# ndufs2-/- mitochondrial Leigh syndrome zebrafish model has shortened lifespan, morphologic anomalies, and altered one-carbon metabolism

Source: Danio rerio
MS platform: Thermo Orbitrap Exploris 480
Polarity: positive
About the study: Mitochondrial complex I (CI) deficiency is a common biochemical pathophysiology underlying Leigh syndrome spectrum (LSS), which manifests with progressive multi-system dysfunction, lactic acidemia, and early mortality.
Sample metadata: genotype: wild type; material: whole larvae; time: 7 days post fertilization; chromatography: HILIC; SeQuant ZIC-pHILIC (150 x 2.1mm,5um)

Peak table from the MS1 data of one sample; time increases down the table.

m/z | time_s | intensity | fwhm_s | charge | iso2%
724.470 | 60 | 5.0e5 | 14 | - | -
730.575 | 60 | 4.7e5 | 20 | - | -
510.339 | 60 | 4.0e5 | 9 | - | -
539.360 | 60 | 3.6e5 | 13 | - | -
423.276 | 60 | 3.4e5 | 9 | - | -
768.555 | 61 | 1.6e6 | 22 | - | -
828.613 | 61 | 1.5e6 | 20 | 1 | -
730.539 | 61 | 1.2e6 | 16 | - | -
592.391 | 61 | 1.2e6 | 14 | 1 | -
606.407 | 61 | 1.1e6 | 14 | - | -
650.432 | 61 | 1.1e6 | 13 | - | -
761.612 | 61 | 1.0e6 | 17 | - | -
84.733 | 61 | 1.0e6 | 20 | - | -
518.354 | 61 | 9.8e5 | 13 | - | -
87.625 | 61 | 9.4e5 | 7 | - | -
757.558 | 61 | 9.1e5 | 14 | - | -
81.395 | 61 | 8.9e5 | 10 | - | -
776.618 | 61 | 8.7e5 | 22 | - | -
738.485 | 61 | 7.7e5 | 14 | 1 | -
792.623 | 61 | 7.6e5 | 19 | - | -
716.523 | 61 | 7.5e5 | 14 | 1 | -
777.563 | 61 | 7.4e5 | 16 | - | -
704.560 | 61 | 7.2e5 | 19 | - | -
81.731 | 61 | 6.8e5 | 6 | - | -
892.655 | 61 | 6.7e5 | 20 | - | -
680.443 | 61 | 6.2e5 | 20 | - | -
430.302 | 61 | 6.1e5 | 16 | - | -
770.570 | 61 | 6.0e5 | 23 | 1 | -
692.523 | 61 | 5.6e5 | 13 | - | -
806.607 | 61 | 5.6e5 | 7 | 1 | -
772.527 | 61 | 5.6e5 | 16 | - | -
92.846 | 61 | 5.4e5 | 9 | - | -
768.581 | 61 | 5.1e5 | 16 | - | -
768.497 | 61 | 5.1e5 | 13 | - | -
243.183 | 61 | 4.8e5 | 7 | - | -
532.370 | 61 | 4.5e5 | 6 | - | -
742.576 | 61 | 4.2e5 | 11 | - | -
444.299 | 61 | 4.2e5 | 17 | - | -
82.953 | 61 | 4.0e5 | 14 | - | -
803.637 | 61 | 3.4e5 | 16 | - | -
650.440 | 62 | 1.4e6 | 20 | - | -
636.417 | 62 | 1.2e6 | 13 | - | -
548.365 | 62 | 1.1e6 | 19 | 1 | -
814.633 | 62 | 1.1e6 | 20 | 1 | -
651.535 | 62 | 9.9e5 | 27 | 1 | -
722.513 | 62 | 8.8e5 | 17 | - | -
245.186 | 62 | 7.1e5 | 16 | - | -
578.376 | 62 | 6.5e5 | 16 | - | -
716.560 | 62 | 6.4e5 | 16 | - | -
87.401 | 62 | 4.9e5 | 10 | - | -
738.544 | 62 | 4.6e5 | 30 | - | -
87.736 | 62 | 4.1e5 | 19 | - | -
742.538 | 62 | 3.6e5 | 24 | - | -
81.507 | 62 | 3.6e5 | 7 | - | -
763.605 | 62 | 2.9e5 | 20 | - | -
621.426 | 62 | 2.9e5 | 16 | - | -
474.328 | 64 | 7.3e5 | 14 | - | -
704.523 | 64 | 4.8e5 | 16 | - | -
740.465 | 64 | 4.3e5 | 17 | - | -
800.617 | 64 | 3.7e5 | 19 | - | -
489.315 | 64 | 3.7e5 | 7 | - | -
460.312 | 65 | 1.2e6 | 16 | 1 | -
652.412 | 65 | 8.3e5 | 22 | 1 | -
622.402 | 65 | 5.3e5 | 19 | - | -
502.323 | 65 | 2.9e5 | 11 | - | -
504.339 | 67 | 1.2e6 | 19 | - | -
490.323 | 67 | 9.9e5 | 16 | - | -
590.382 | 67 | 9.1e5 | 6 | - | -
696.438 | 67 | 7.8e5 | 16 | - | -
87.625 | 67 | 7.1e5 | 7 | - | -
688.528 | 67 | 5.7e5 | 14 | - | -
81.395 | 67 | 5.4e5 | 12 | - | -
228.196 | 67 | 4.7e5 | 20 | - | -
636.425 | 67 | 4.7e5 | 22 | - | -
90.091 | 67 | 4.6e5 | 37 | - | -
812.545 | 67 | 4.1e5 | 20 | - | -
608.386 | 68 | 1.7e6 | 19 | 1 | -
416.286 | 68 | 1.1e6 | 16 | - | -
328.234 | 68 | 6.1e5 | 12 | - | -
346.234 | 68 | 6.0e5 | 16 | - | -
176.092 | 68 | 3.0e5 | 16 | - | -
386.276 | 68 | 2.9e5 | 10 | - | -
824.618 | 68 | 2.5e5 | 9 | - | -
625.520 | 70 | 5.1e5 | 23 | - | -
441.369 | 70 | 4.1e5 | 20 | - | -
158.097 | 70 | 3.6e5 | 17 | - | -
810.529 | 70 | 3.0e5 | 16 | - | -
689.560 | 71 | 1.4e6 | 23 | 1 | -
713.560 | 71 | 1.4e6 | 20 | 1 | -
710.513 | 71 | 1.4e6 | 17 | 1 | -
760.563 | 71 | 1.2e6 | 17 | - | -
446.297 | 71 | 1.2e6 | 17 | 1 | -
627.535 | 71 | 9.4e5 | 24 | - | -
816.649 | 71 | 8.5e5 | 30 | - | -
750.602 | 71 | 8.4e5 | 23 | 1 | -
88.112 | 71 | 8.1e5 | 52 | - | -
717.592 | 71 | 7.7e5 | 24 | - | -
736.529 | 71 | 7.0e5 | 27 | 1 | -
372.260 | 71 | 7.0e5 | 14 | - | -
785.654 | 71 | 6.9e5 | 32 | - | -
790.634 | 71 | 6.7e5 | 26 | - | -
791.627 | 71 | 6.1e5 | 20 | - | -
81.731 | 71 | 5.6e5 | 17 | - | -
459.281 | 71 | 5.5e5 | 13 | - | -
904.593 | 71 | 5.4e5 | 19 | 1 | -
164.074 | 71 | 5.4e5 | 9 | - | -
623.504 | 71 | 5.2e5 | 32 | - | -
777.621 | 71 | 5.1e5 | 10 | - | -
880.514 | 71 | 4.8e5 | 30 | - | -
180.102 | 71 | 4.2e5 | 9 | - | -
680.466 | 71 | 3.7e5 | 19 | - | -
267.181 | 71 | 3.4e5 | 7 | - | -
626.523 | 71 | 3.4e5 | 20 | - | -
686.513 | 71 | 2.3e5 | 9 | - | -
675.544 | 73 | 1.6e6 | 20 | 1 | -
456.406 | 73 | 1.2e6 | 19 | 1 | -
402.270 | 73 | 1.2e6 | 16 | - | -
534.347 | 73 | 1.2e6 | 19 | 1 | -
358.244 | 73 | 1.2e6 | 13 | - | -
415.254 | 73 | 8.1e5 | 16 | - | -
146.118 | 73 | 6.6e5 | 12 | - | -
383.331 | 73 | 5.8e5 | 23 | - | -
512.468 | 73 | 5.5e5 | 10 | - | -
723.593 | 73 | 5.1e5 | 20 | - | -
808.514 | 73 | 4.7e5 | 20 | 1 | -
725.558 | 73 | 4.6e5 | 20 | - | -
646.401 | 73 | 4.3e5 | 22 | - | -
484.437 | 73 | 4.0e5 | 14 | - | -
401.342 | 73 | 3.6e5 | 14 | - | -
769.623 | 73 | 3.5e5 | 16 | - | -
581.365 | 73 | 2.7e5 | 7 | - | -
213.099 | 73 | 2.6e5 | 20 | - | -
136.112 | 73 | 2.3e5 | 10 | - | -
371.228 | 74 | 1.6e6 | 14 | 1 | -
226.192 | 74 | 1.1e6 | 85 | - | -
314.218 | 74 | 9.3e5 | 10 | - | -
760.610 | 74 | 8.7e5 | 16 | - | -
472.343 | 74 | 8.7e5 | 27 | - | -
443.385 | 74 | 8.3e5 | 23 | - | -
297.191 | 74 | 5.2e5 | 9 | - | -
608.393 | 74 | 4.2e5 | 36 | - | -
286.311 | 74 | 3.6e5 | 17 | - | -
682.632 | 74 | 3.5e5 | 17 | - | -
609.469 | 74 | 3.4e5 | 12 | - | -
208.170 | 74 | 2.5e5 | 10 | - | -
902.577 | 74 | 2.3e5 | 10 | - | -
580.434 | 75 | 1.7e6 | 22 | 1 | -
217.155 | 75 | 1.3e6 | 14 | - | -
172.133 | 75 | 9.6e5 | 13 | - | -
453.210 | 75 | 5.9e5 | 13 | - | -
436.379 | 75 | 5.8e5 | 16 | - | -
628.539 | 75 | 5.3e5 | 27 | - | -
846.671 | 75 | 4.6e5 | 26 | - | -
746.534 | 75 | 3.1e5 | 16 | - | -
272.259 | 75 | 2.6e5 | 13 | - | -
253.165 | 77 | 6.1e5 | 12 | - | -
190.144 | 77 | 5.3e5 | 9 | - | -
790.561 | 77 | 3.5e5 | 22 | - | -
602.375 | 78 | 5.7e5 | 20 | - | -
606.450 | 78 | 5.1e5 | 24 | - | -
349.184 | 78 | 4.8e5 | 11 | - | -
270.192 | 78 | 4.3e5 | 10 | - | -
389.240 | 78 | 3.7e5 | 9 | - | -
566.419 | 78 | 3.4e5 | 22 | - | -
393.210 | 78 | 3.3e5 | 9 | - | -
556.340 | 78 | 2.9e5 | 12 | - | -
146.081 | 78 | 2.5e5 | 14 | - | -
321.132 | 80 | 9.6e5 | 9 | - | -
426.359 | 80 | 8.9e5 | 20 | - | -
365.158 | 80 | 8.9e5 | 10 | - | -
562.328 | 80 | 7.9e5 | 24 | - | -
811.670 | 80 | 7.4e5 | 27 | 1 | -
409.184 | 80 | 7.1e5 | 16 | - | -
305.158 | 80 | 6.9e5 | 9 | - | -
548.336 | 80 | 6.9e5 | 24 | - | -
582.425 | 80 | 6.0e5 | 23 | - | -
797.654 | 80 | 5.3e5 | 26 | 1 | -
719.570 | 80 | 4.8e5 | 24 | - | -
464.387 | 80 | 4.2e5 | 24 | - | -
786.658 | 80 | 3.8e5 | 19 | - | -
718.595 | 80 | 3.6e5 | 24 | - | -
762.529 | 80 | 3.4e5 | 19 | - | -
131.163 | 80 | 3.2e5 | 10 | - | -
506.318 | 80 | 3.1e5 | 13 | - | -
1045.721 | 80 | 3.1e5 | 7 | - | -
258.280 | 80 | 2.3e5 | 14 | - | -
546.354 | 81 | 1.4e6 | 17 | 1 | -
570.356 | 81 | 1.2e6 | 29 | 1 | -
548.372 | 81 | 9.2e5 | 26 | - | -
731.607 | 81 | 9.1e5 | 24 | 1 | -
1063.674 | 81 | 7.9e5 | 13 | - | -
608.466 | 81 | 7.9e5 | 32 | - | -
429.378 | 81 | 7.1e5 | 24 | - | -
814.689 | 81 | 7.0e5 | 24 | - | -
558.349 | 81 | 6.4e5 | 20 | - | -
706.585 | 81 | 5.5e5 | 23 | - | -
823.670 | 81 | 5.2e5 | 30 | - | -
424.343 | 81 | 4.7e5 | 26 | - | -
759.638 | 81 | 4.5e5 | 32 | - | -
462.292 | 81 | 4.0e5 | 13 | - | -
